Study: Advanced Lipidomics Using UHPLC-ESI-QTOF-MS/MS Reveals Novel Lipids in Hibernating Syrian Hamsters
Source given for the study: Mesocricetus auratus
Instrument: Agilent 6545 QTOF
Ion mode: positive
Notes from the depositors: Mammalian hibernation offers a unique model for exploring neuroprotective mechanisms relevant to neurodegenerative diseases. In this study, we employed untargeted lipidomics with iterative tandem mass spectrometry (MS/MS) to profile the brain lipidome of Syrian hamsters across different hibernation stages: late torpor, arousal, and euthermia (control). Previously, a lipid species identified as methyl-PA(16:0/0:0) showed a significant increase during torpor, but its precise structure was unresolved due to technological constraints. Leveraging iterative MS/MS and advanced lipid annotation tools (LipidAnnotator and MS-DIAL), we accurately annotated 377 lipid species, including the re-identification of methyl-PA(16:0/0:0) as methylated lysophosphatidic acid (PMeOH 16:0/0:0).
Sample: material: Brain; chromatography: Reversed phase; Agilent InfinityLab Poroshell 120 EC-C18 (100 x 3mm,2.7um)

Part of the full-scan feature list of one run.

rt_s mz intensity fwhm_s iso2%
163 443.305 1.3e3 25 -
163 623.408 9.7e2 18 -
163 606.274 5.4e2 3 -
163 466.354 4.8e2 6 -
163 635.404 4.7e2 7 -
163 646.407 1.1e3 4 -
163 678.435 1.2e3 6 -
163 479.384 5.8e2 5 -
163 696.409 4.7e2 3 -
164 494.323 7.9e2 7 -
164 814.472 4.7e2 5 -
164 666.359 4.5e2 5 -
164 620.392 1.6e3 6 -
165 316.321 6.1e2 8 -
165 414.368 5.6e2 3 -
165 652.418 8.0e2 8 -
165 800.455 5.1e2 4 -
165 672.386 4.7e2 3 -
165 300.201 4.5e2 46 -
166 287.208 5.1e2 5 -
166 162.112 4.5e2 10 -
166 530.324 7.9e2 3 -
166 564.330 4.6e2 4 -
167 608.391 1.6e3 4 -
167 413.304 5.2e2 6 -
167 647.405 1.7e3 6 -
167 449.374 7.9e2 3 -
167 369.311 8.7e2 7 -
167 699.371 6.5e2 5 -
167 678.398 5.7e2 11 -
167 624.403 5.5e2 2 -
167 477.365 5.1e2 3 -
167 391.320 4.7e2 1 -
168 311.258 9.8e2 10 -
168 182.165 4.9e2 5 -
168 589.349 4.8e2 4 -
168 439.342 4.8e2 5 -
168 461.286 9.2e2 70 -
168 529.385 8.4e2 4 -
168 488.358 7.2e2 4 -
168 493.314 5.8e2 4 -
168 662.300 5.4e2 5 -
168 178.123 5.0e2 32 -
168 405.333 1.2e3 3 -
169 640.320 1.1e3 4 -
169 626.304 1.1e3 4 -
169 648.286 8.5e2 3 -
170 681.446 6.9e2 5 -
170 704.453 6.1e2 6 -
170 462.292 4.5e2 8 -
170 654.407 4.5e2 3 -
170 632.317 1.3e3 6 -
170 347.281 4.6e2 3 -
170 604.359 4.5e2 3 -
170 666.434 1.9e3 4 -
170 409.321 1.3e3 26 -
170 578.346 7.2e2 6 -
170 499.410 6.0e2 4 -
170 279.093 5.3e2 13 -
170 724.486 4.6e2 4 -
171 592.324 7.9e2 4 -
171 648.350 5.8e2 5 -
171 383.334 6.5e2 12 -
171 325.284 6.4e2 8 -
172 323.269 1.6e3 6 -
172 660.423 1.5e3 4 -
172 483.406 6.6e2 9 -
172 730.391 9.5e2 4 -
172 508.303 7.0e2 5 -
172 410.324 4.5e2 14 -
172 583.328 1.8e3 3 -
172 624.351 6.9e2 7 -
172 638.366 5.7e2 7 -
172 254.138 4.5e2 4 -
173 524.272 1.3e3 4 -
173 692.448 7.5e2 7 -
173 623.316 7.0e2 3 -
173 151.096 5.7e2 21 -
173 324.273 5.8e2 5 -
173 820.531 5.0e2 9 -
173 625.354 5.0e2 3 -
173 566.345 8.0e2 4 -
173 485.392 5.3e2 11 -
173 848.561 4.5e2 8 -
174 690.432 4.6e2 11 -
174 483.379 2.0e3 20 -
174 622.371 7.9e2 6 -
174 401.346 4.4e2 16 -
175 654.433 1.1e3 3 -
175 562.358 5.2e2 5 -
175 377.329 4.9e2 13 -
175 638.428 4.8e2 5 -
175 397.308 4.8e2 26 -
175 570.277 7.7e2 6 -
175 673.419 6.4e2 4 -
175 504.308 5.6e2 4 -
175 299.270 5.4e2 2 -
175 592.259 5.0e2 5 -
175 580.361 6.6e2 12 -
175 411.320 4.6e2 12 -
176 484.381 1.1e3 10 -
176 522.319 5.4e2 4 -
176 410.373 7.6e2 4 -
176 165.055 4.9e2 9 -
177 604.360 1.4e3 4 -
177 416.348 1.1e3 4 -
177 485.388 5.5e2 8 -
177 688.380 4.5e2 4 -
178 681.452 7.7e2 4 -
178 176.139 5.3e2 23 -
178 463.316 4.9e2 5 -
178 282.279 1.4e3 5 -
178 431.349 1.1e3 5 -
179 878.536 9.5e2 6 -
179 449.360 6.4e2 5 -
179 536.332 5.6e2 4 -
179 648.423 5.0e2 4 -
179 624.386 1.5e3 5 -
179 471.288 1.3e3 4 28
179 608.393 6.0e2 7 -
179 818.588 5.2e2 4 -
180 415.320 1.8e3 6 -
180 652.446 6.1e2 15 -
180 550.350 6.1e2 3 -
181 652.382 6.2e2 11 -
181 254.138 4.7e2 8 -
181 403.306 1.1e3 4 -
181 682.405 5.3e2 7 -
181 447.309 5.0e2 23 -
181 439.319 8.2e2 4 -
182 369.311 1.1e3 4 -
183 416.348 1.9e3 4 -
183 636.387 6.2e2 6 -
183 300.201 5.0e2 41 -
183 510.355 1.6e3 4 -
183 377.329 4.5e2 7 -
184 638.366 1.4e3 5 -
184 506.324 7.2e2 5 -
184 420.304 4.8e2 3 -
184 706.464 6.3e2 9 -
184 924.014 5.0e2 192 -
184 752.516 4.7e2 3 -
184 537.149 8.8e2 3 51
184 441.283 7.1e2 4 -
184 519.138 5.8e2 3 -
184 279.093 4.5e2 3 -
185 409.326 2.1e3 6 -
185 419.302 1.6e3 4 -
185 513.419 5.4e2 19 -
185 716.448 5.2e2 5 -
185 431.314 5.2e2 7 -
185 461.371 1.3e3 4 -
185 511.356 8.2e2 4 -
185 223.064 7.3e2 3 -
185 460.280 6.3e2 4 -
185 399.357 4.7e2 32 -
185 864.557 4.5e2 29 -
185 566.345 1.8e3 4 -
185 454.347 8.1e2 16 -
185 708.488 7.0e2 9 -
185 545.415 5.6e2 8 -
185 392.314 5.3e2 4 -
185 435.284 5.1e2 3 -
185 588.327 4.6e2 3 -
186 552.365 1.0e3 4 -
186 403.320 1.0e3 3 -
186 443.351 6.0e2 13 -
186 435.266 5.4e2 13 -
186 424.338 5.3e2 4 -
186 602.342 4.6e2 3 -
186 696.424 4.6e2 7 -
186 580.360 1.9e3 4 -
186 664.453 1.6e3 16 -
186 198.185 5.3e2 32 -
187 325.285 6.5e2 6 -
187 698.364 6.1e2 8 -
187 559.429 5.3e2 6 -
187 618.376 8.7e2 4 -
187 551.335 5.0e2 6 -
187 572.451 4.5e2 34 -
187 595.372 1.8e3 4 -
187 437.348 7.3e2 7 -
187 680.414 7.0e2 6 -
187 558.423 5.3e2 19 -
187 453.398 4.5e2 6 -
188 609.387 2.0e3 6 -
188 439.343 5.5e2 4 -
188 412.388 4.9e2 8 -
188 694.429 1.3e3 4 -
188 468.309 6.0e2 4 -
188 821.561 5.6e2 8 -
188 519.398 5.2e2 2 -
189 416.348 1.0e3 3 -
189 553.366 4.9e2 5 -
189 686.436 5.5e2 5 -
189 440.314 5.2e2 3 -
190 665.456 6.9e2 16 -
190 228.179 5.5e2 16 -
190 106.966 4.5e2 19 -
190 286.274 1.2e3 4 -
190 284.331 1.2e3 110 -
191 401.343 7.6e2 6 -
191 830.550 5.6e2 6 -
191 677.457 5.6e2 3 -
191 666.465 4.6e2 8 -
191 269.259 1.2e3 3 -
191 879.541 5.4e2 9 -
191 513.419 4.9e2 4 -
191 358.342 1.6e3 3 -
191 308.294 1.0e3 6 -
191 765.418 6.6e2 4 -
191 676.454 6.6e2 8 -
191 226.253 5.7e2 3 -
191 184.170 5.1e2 30 -
192 313.285 8.2e2 5 -
192 359.340 7.1e2 4 -
192 537.367 5.2e2 6 -
192 638.402 5.1e2 4 -
192 652.382 1.2e3 4 -
192 372.340 5.5e2 5 -
192 513.357 4.5e2 3 -
193 475.280 1.6e3 4 -
193 863.545 5.9e2 29 -
193 497.262 4.6e2 3 -
193 653.386 6.3e2 4 -
193 157.170 6.2e2 31 -
193 396.347 1.3e3 3 -
193 652.416 1.1e3 4 -
193 608.382 5.1e2 3 -
194 464.314 1.7e3 4 -
194 729.447 4.8e2 5 -
194 250.143 4.5e2 16 -
194 425.367 4.5e2 17 -
194 559.394 7.5e2 4 -
194 690.398 5.3e2 7 -
194 443.345 5.0e2 13 -
194 344.280 4.6e2 4 -
194 513.412 4.6e2 2 -
195 380.331 1.1e3 5 -
195 413.338 6.2e2 14 -
195 341.304 6.1e2 13 -
195 366.311 1.5e3 7 -
195 195.122 1.2e3 45 -
195 615.488 4.6e2 32 -
195 860.527 1.1e3 5 -
195 561.419 5.3e2 3 -
195 687.437 4.9e2 10 -
195 818.517 4.9e2 16 -
196 464.358 2.1e3 151 -
196 439.318 1.4e3 4 -
196 848.562 9.6e2 8 -
196 475.389 8.5e2 4 -
196 546.353 7.7e2 3 -
196 360.362 6.9e2 6 -
196 410.324 5.2e2 9 -
196 592.396 4.9e2 3 -
196 399.324 1.1e3 6 -
196 844.531 9.2e2 15 -
196 686.438 5.9e2 4 -
196 904.550 4.5e2 7 -
196 383.330 1.2e3 3 -
196 559.430 1.1e3 4 -
196 588.364 6.4e2 2 -
197 760.476 5.7e2 4 -
197 526.377 5.0e2 4 -
197 367.315 4.5e2 5 -
197 596.357 6.5e2 4 -
197 430.293 6.1e2 5 -
197 851.582 4.5e2 22 -
198 610.372 7.5e2 3 -
198 531.401 7.1e2 3 -
198 287.207 6.4e2 14 -
198 388.317 5.5e2 43 -
198 636.393 4.4e2 3 -
198 395.305 1.5e3 7 -
198 678.470 1.2e3 21 -
198 427.304 7.3e2 4 -
198 490.373 7.0e2 4 -
198 513.420 5.2e2 4 -
198 845.534 5.4e2 15 -
198 148.954 4.9e2 2 -
198 764.544 4.8e2 3 -
198 495.329 4.7e2 3 -
199 424.362 1.3e3 121 -
199 704.414 4.7e2 4 -
199 620.354 4.6e2 4 -
199 864.555 6.0e2 10 -
199 387.312 5.8e2 2 -
199 672.524 5.1e2 10 -
199 384.295 5.0e2 11 -
199 537.366 4.9e2 3 -
199 582.341 4.5e2 5 -
199 497.422 5.5e2 30 -
199 480.308 5.1e2 4 -
199 435.285 4.8e2 3 -
200 835.587 9.2e2 15 -
200 688.452 4.7e2 10 -
200 850.578 8.3e2 18 -
200 354.336 5.8e2 7 -
200 437.303 5.5e2 4 -
200 432.346 5.2e2 3 -
200 101.107 5.1e2 3 -
200 513.413 4.5e2 4 -
201 471.288 5.7e2 4 -
201 637.419 5.1e2 14 -
201 666.399 5.1e2 5 -
201 449.302 1.6e3 3 -
201 610.403 9.9e2 5 -
201 862.541 8.1e2 29 -
201 718.428 5.9e2 4 -
201 182.165 4.7e2 8 -
202 722.501 6.3e2 10 -
202 276.144 6.0e2 24 -
202 348.287 5.9e2 5 -
202 596.391 5.3e2 4 -
202 106.966 4.8e2 7 -
202 590.382 4.4e2 2 -
202 385.358 1.8e3 5 -
202 662.407 6.1e2 6 -
202 823.551 5.5e2 8 -
203 566.381 1.3e3 4 -
203 504.306 5.2e2 4 -
203 349.284 4.9e2 3 -
203 818.589 1.3e3 7 -
203 380.335 6.9e2 13 -
203 680.414 5.2e2 8 -
203 441.323 5.2e2 4 -
203 473.323 4.8e2 12 -
203 666.437 4.7e2 9 -
203 585.411 4.6e2 2 -
203 834.584 1.6e3 14 -
203 295.274 1.3e3 5 -
203 454.389 8.6e2 4 -
203 476.358 5.6e2 4 -
203 626.401 5.5e2 3 -
203 698.472 5.2e2 3 -
204 339.300 1.0e3 4 -
204 728.449 7.9e2 3 -
204 353.266 1.7e3 3 -
204 587.428 5.3e2 10 -
205 445.120 8.8e2 3 -
205 661.418 8.2e2 4 -
205 331.284 5.4e2 4 -
205 369.240 4.9e2 2 -
205 370.368 4.8e2 3 -
205 727.599 7.5e2 4 -
205 279.093 5.2e2 8 -
205 592.362 5.0e2 3 -
205 780.539 5.5e2 33 -
205 680.459 5.5e2 4 -
206 475.391 1.1e3 6 -
206 624.406 5.6e2 2 -
206 370.295 8.1e2 5 -
206 328.319 6.4e2 3 -
206 384.295 4.7e2 24 -
206 570.318 4.6e2 3 -
206 558.430 4.5e2 5 -
206 860.528 1.1e3 6 -
206 796.532 6.9e2 4 -
206 554.344 6.7e2 4 -
206 679.472 5.4e2 24 -
206 157.170 5.3e2 30 -
206 744.478 5.1e2 4 -
206 377.267 5.0e2 3 -
207 716.413 6.1e2 6 -
207 588.328 5.5e2 4 -
207 572.451 4.5e2 25 -
207 742.465 1.3e3 4 -
207 620.353 7.6e2 3 -
207 624.352 5.9e2 2 -
207 494.403 5.2e2 2 -
207 584.354 5.0e2 4 -
207 350.306 5.0e2 4 -
207 776.542 4.9e2 5 -
207 184.170 4.8e2 12 -
207 700.454 1.0e3 4 -
207 636.387 6.0e2 10 -
207 765.545 4.4e2 4 -
208 392.327 1.9e3 7 -
208 604.360 1.4e3 4 -
208 618.377 1.4e3 4 -
208 816.573 1.3e3 10 -
208 286.274 1.2e3 3 -
208 493.400 7.6e2 5 -
208 628.356 7.4e2 4 -
208 344.315 8.1e2 4 -
208 620.402 2.0e3 3 -
208 686.402 1.0e3 3 -
208 833.570 7.1e2 20 -
208 628.499 5.9e2 100 -
209 490.374 2.1e3 4 -
209 531.400 2.0e3 4 -
209 562.350 1.6e3 5 -
209 408.368 1.2e3 64 -
209 552.303 1.2e3 4 -
209 817.576 7.0e2 8 -
209 367.325 5.9e2 3 -
209 648.423 5.1e2 6 -
210 602.343 9.5e2 5 -
210 339.290 7.2e2 5 -
